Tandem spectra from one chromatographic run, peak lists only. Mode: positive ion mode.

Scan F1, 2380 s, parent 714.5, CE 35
573.5 [999]
574.6 [372]
600.6 [66]
601.6 [103]
696.4 [254]

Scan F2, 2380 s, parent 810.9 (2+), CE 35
665.9 [115]
666.6 [113]
680.1 [614]
681.2 [133]
722.7 [184]
723.5 [55]
727.7 [108]
736.7 [999]
737.6 [193]
788.1 [206]
792.4 [42]
793.2 [72]
994.4 [55]
1065.5 [112]
1066.5 [49]
1164.6 [224]
1165.5 [134]
1166.6 [50]
1221.6 [70]
1222.7 [69]

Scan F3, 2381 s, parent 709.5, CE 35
317.4 [49]
595.6 [409]
596.7 [352]
597.5 [999]
598.6 [245]

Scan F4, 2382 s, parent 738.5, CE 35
597.5 [999]
598.5 [361]

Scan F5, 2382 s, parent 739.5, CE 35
597.5 [999]
598.5 [386]
599.6 [78]

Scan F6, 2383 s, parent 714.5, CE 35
573.5 [999]
574.6 [422]
600.5 [61]
601.5 [89]
696.5 [231]

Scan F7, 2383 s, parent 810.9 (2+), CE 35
308.2 [65]
666.1 [174]
680.1 [545]
681.1 [185]
722.4 [101]
723.2 [128]
727.8 [86]
736.6 [999]
737.6 [190]
787.9 [85]
788.7 [86]
793.0 [43]
994.4 [47]
1065.6 [72]
1066.7 [58]
1164.6 [196]
1165.7 [138]
1166.7 [50]
1221.7 [76]
1222.6 [66]

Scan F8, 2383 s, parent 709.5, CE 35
317.3 [42]
595.5 [367]
596.5 [240]
597.5 [999]
598.5 [243]

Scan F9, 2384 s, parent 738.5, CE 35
597.5 [999]
598.6 [330]

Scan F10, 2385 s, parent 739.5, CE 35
597.5 [999]
598.5 [383]
599.5 [70]

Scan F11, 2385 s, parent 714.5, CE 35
573.5 [999]
574.6 [391]
600.7 [61]
601.6 [96]
695.9 [52]
696.6 [179]

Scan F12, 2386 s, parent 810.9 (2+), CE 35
665.9 [93]
666.6 [104]
680.1 [624]
681.0 [114]
722.7 [114]
723.7 [52]
728.1 [66]
736.1 [48]
736.7 [999]
737.6 [216]
788.1 [178]
792.7 [44]
793.7 [83]
994.5 [45]
1065.6 [80]
1066.6 [44]
1164.6 [149]
1165.6 [138]
1166.6 [48]
1221.7 [78]
1222.6 [58]

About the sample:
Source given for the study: Glycine max
Instrument: LTQ-FT (Thermo Fisher Scientific)
Sample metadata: tissue: green seed; organism: Glycine max; cultivar: Koitozairai
Dataset: Comparison of seed metabolites among soybean varieties
